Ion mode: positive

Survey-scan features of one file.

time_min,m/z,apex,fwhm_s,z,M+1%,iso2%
12.35,184.983,4.2e1,14,-,-,-
12.36,145.948,2.2e1,12,-,-,-
12.37,335.251,3.8e1,9,-,-,-
12.38,182.960,3.2e1,4,-,-,-
12.39,115.964,3.2e1,14,-,-,-
12.42,130.964,2.0e1,3,-,-,-
12.42,157.080,1.8e1,11,-,-,-
12.44,128.948,2.3e1,7,-,-,-
12.45,100.506,4.6e1,101,-,-,-
12.45,415.296,2.4e1,3,-,-,-
12.45,100.008,1.7e1,5,-,-,-
12.46,556.427,1.8e1,4,-,-,-
12.48,141.959,5.6e1,8,-,-,-
12.48,157.078,1.8e1,6,-,-,-
12.49,561.379,2.6e1,6,-,-,-
12.49,241.880,2.2e1,4,-,-,-
12.51,539.317,1.9e1,4,-,-,-
12.52,117.958,1.9e1,8,-,-,-
12.52,100.507,4.8e1,5,-,-,-
12.57,157.082,1.8e1,7,-,-,-
12.57,137.963,1.6e1,4,-,-,-
12.57,223.988,1.5e1,4,-,-,-
12.57,517.361,5.4e1,12,-,-,-
12.57,561.377,2.2e1,4,-,-,-
12.58,158.962,4.5e1,6,-,-,-
12.58,140.994,2.9e1,4,-,-,-
12.60,137.958,1.4e1,6,-,-,-
12.61,561.390,2.0e1,4,-,-,-
12.62,143.954,3.6e1,5,-,-,-
12.62,115.964,2.0e1,4,-,-,-
12.63,182.960,3.7e1,4,-,-,-
12.63,512.412,3.4e1,12,-,-,-
12.64,165.982,2.2e1,9,-,-,-
12.64,154.962,1.8e1,4,-,-,-
12.66,110.015,4.2e1,24,-,-,-
12.66,128.948,2.1e1,9,-,-,-
12.66,145.954,2.0e1,3,-,-,-
12.67,186.962,4.4e1,7,-,-,-
12.67,241.883,2.7e1,6,-,-,-
12.68,141.957,4.3e1,2,-,-,-
12.69,100.009,1.4e1,3,-,-,-
12.70,111.517,4.4e1,54,-,-,-
12.70,115.959,2.5e1,3,-,-,-
12.71,473.334,8.3e1,10,1,31,-
12.71,143.958,4.8e1,9,-,-,-
12.71,157.078,2.1e1,7,-,-,-
12.71,128.950,1.5e1,2,-,-,-
12.72,140.993,2.5e1,8,-,-,-
12.73,113.962,4.6e1,29,-,-,-
12.73,142.988,1.4e1,7,-,-,-
12.74,125.965,1.6e1,5,-,-,-
12.74,561.397,1.4e1,6,-,-,-
12.77,115.964,3.6e1,7,-,-,-
12.78,182.960,3.3e1,6,-,-,-
12.79,139.987,5.8e1,4,-,-,-
12.79,157.084,1.6e1,8,-,-,-
12.79,156.983,1.5e1,6,-,-,-
12.79,100.010,1.9e1,12,-,-,-
12.80,430.321,3.3e1,7,-,-,-
12.80,186.970,3.1e1,6,-,-,-
12.81,141.982,2.9e1,7,-,-,-
12.81,407.323,2.7e1,15,-,-,-
12.82,186.961,3.6e1,5,-,-,-
12.82,241.879,2.3e1,5,-,-,-
12.82,101.505,1.3e1,6,-,-,-
12.83,154.966,2.5e1,7,-,-,-
12.83,335.255,1.5e1,10,-,-,-
12.84,165.987,2.0e1,4,-,-,-
12.84,140.950,1.5e1,10,-,-,-
12.85,130.962,1.8e1,2,-,-,-
12.86,158.962,4.6e1,5,-,-,-
12.88,430.313,2.9e1,6,-,-,-
12.88,113.012,2.9e1,10,-,-,-
12.88,512.396,1.4e1,3,-,-,-
12.89,509.281,7.3e1,6,1,36,-
12.89,532.273,3.6e1,6,-,-,-
12.89,517.361,2.1e1,6,-,-,-
12.89,604.209,1.5e1,4,-,-,-
12.90,491.264,3.4e1,8,-,-,-
12.90,509.275,6.4e1,10,1,41,-
12.90,473.332,4.4e1,3,-,-,-
12.91,128.950,1.8e1,7,-,-,-
12.92,158.958,4.4e1,12,-,-,-
12.92,565.199,2.9e1,8,-,-,-
12.92,223.985,2.3e1,4,-,-,-
12.93,113.961,3.3e1,5,-,-,-
12.93,142.989,1.9e1,10,-,-,-
12.93,517.354,1.8e1,4,-,-,-
12.95,111.515,4.3e1,7,-,-,-
12.95,165.985,2.1e1,9,-,-,-
12.95,241.875,2.9e1,2,-,-,-
12.95,363.309,2.6e1,5,-,-,-
12.95,565.188,2.2e1,4,-,-,-
12.95,532.257,1.9e1,5,-,-,-
12.96,140.991,3.0e1,5,-,-,-
12.98,143.958,5.0e1,15,-,-,-
12.98,117.951,1.3e1,5,-,-,-
12.99,186.971,3.5e1,6,-,-,-
12.99,145.956,2.4e1,5,-,-,-
13.00,157.085,2.0e1,4,-,-,-
13.00,407.328,1.6e1,3,-,-,-
13.01,115.962,3.4e1,32,-,-,-
13.01,137.961,1.8e1,4,-,-,-
13.01,895.491,4.5e1,4,-,-,-
13.01,243.875,2.8e1,3,-,-,-
13.01,101.071,1.7e1,4,-,-,-
13.02,874.506,1.5e1,3,-,-,-
13.03,223.981,2.4e1,3,-,-,-
13.04,532.389,1.8e1,5,-,-,-
13.06,112.514,3.1e1,59,-,-,-
13.06,341.256,5.5e1,4,-,-,-
13.07,142.985,1.7e1,5,-,-,-
13.08,711.453,1.7e1,5,-,-,-
13.10,111.517,4.5e1,18,-,-,-
13.10,137.968,1.4e1,8,-,-,-
13.11,895.478,4.1e1,9,-,-,-
13.11,110.016,2.9e1,7,-,-,-
13.12,575.404,2.6e1,5,-,-,-
13.12,241.884,2.4e1,5,-,-,-
13.12,101.068,1.6e1,4,-,-,-
13.13,531.388,4.9e1,4,-,-,-
13.13,117.957,1.7e1,5,-,-,-
13.14,184.984,4.5e1,5,-,-,-
13.14,182.961,3.4e1,4,-,-,-
13.14,590.423,1.8e1,5,-,-,-
13.14,128.946,1.3e1,3,-,-,-
13.15,158.958,2.7e1,5,-,-,-
13.18,457.222,7.2e1,4,-,-,-
13.18,110.015,2.4e1,5,-,-,-
13.19,417.231,6.1e1,6,-,-,-
13.19,154.965,2.7e1,11,-,-,-
13.21,243.876,3.6e1,5,-,-,-
13.21,341.258,3.5e1,5,-,-,-
13.22,457.228,6.6e1,6,-,-,-
13.22,140.993,4.0e1,9,-,-,-
13.23,463.310,2.2e1,4,-,-,-
13.23,141.954,3.5e1,4,-,-,-
13.23,113.959,2.3e1,7,-,-,-
13.23,100.008,1.8e1,9,-,-,-
13.23,375.241,1.6e1,5,-,-,-
13.24,141.981,2.9e1,6,-,-,-
13.24,575.405,1.8e1,10,-,-,-
13.25,491.161,3.8e1,11,-,-,-
13.25,418.236,2.0e1,7,-,-,-
13.26,158.962,2.8e1,7,-,-,-
13.26,419.262,2.4e1,6,-,-,-
13.26,458.227,1.8e1,6,-,-,-
13.27,110.013,3.2e1,11,-,-,-
13.27,157.081,2.4e1,10,-,-,-
13.28,575.376,1.4e1,5,-,-,-
13.29,223.985,2.6e1,7,-,-,-
13.31,526.419,2.0e1,3,-,-,-
13.33,145.955,2.3e1,12,-,-,-
13.34,145.950,2.5e1,8,-,-,-
13.34,158.965,2.3e1,5,-,-,-
13.35,182.962,4.6e1,12,-,-,-
13.36,113.964,2.4e1,9,-,-,-
13.37,186.976,3.2e1,3,-,-,-
13.37,110.017,2.9e1,17,-,-,-
13.37,417.233,2.8e1,3,-,-,-
13.37,157.077,1.9e1,7,-,-,-
13.38,140.992,3.4e1,3,-,-,-
13.38,115.962,2.8e1,8,-,-,-
13.38,341.260,1.4e1,6,-,-,-
13.39,128.952,1.5e1,3,-,-,-
13.40,144.983,1.3e1,7,-,-,-
13.41,138.973,1.9e1,5,-,-,-
13.42,337.270,6.9e1,8,-,-,-
13.43,165.984,2.6e1,13,-,-,-
13.45,531.265,3.2e1,5,-,-,-
13.47,448.243,4.5e1,5,-,-,-
13.47,112.515,2.7e1,14,-,-,-
13.48,302.972,7.3e1,6,-,-,-
13.48,541.176,7.0e1,13,-,-,-
13.48,484.264,3.5e1,10,-,-,-
13.49,491.271,3.8e1,9,-,-,-
13.49,223.984,3.1e1,4,-,-,-
13.50,443.325,3.7e1,7,-,-,-
13.50,607.172,2.3e1,5,-,-,-
13.50,965.519,6.7e1,8,-,-,-
13.50,966.505,3.7e1,5,-,-,-
13.50,271.088,3.1e1,9,-,-,-
13.50,158.959,2.8e1,12,-,-,-
13.50,639.106,1.7e1,3,-,-,-
13.51,270.091,6.1e1,16,-,-,-
13.51,101.068,2.4e1,11,-,-,-
13.51,154.963,2.0e1,12,-,-,-
13.51,291.102,1.8e1,6,-,-,-
13.52,711.188,1.7e1,9,-,-,-
13.53,448.243,5.6e1,4,-,-,-
13.54,302.975,6.9e1,9,-,-,-
13.54,466.257,5.6e1,12,-,-,-
13.54,290.602,4.4e1,8,-,-,-
13.54,538.175,2.4e1,9,-,-,-
13.54,336.318,1.7e1,7,-,-,-
13.54,713.182,1.4e1,5,-,-,-
13.56,140.990,3.2e1,12,-,-,-
13.56,165.982,1.9e1,5,-,-,-
13.56,641.099,1.6e1,4,-,-,-
13.56,128.947,1.4e1,4,-,-,-
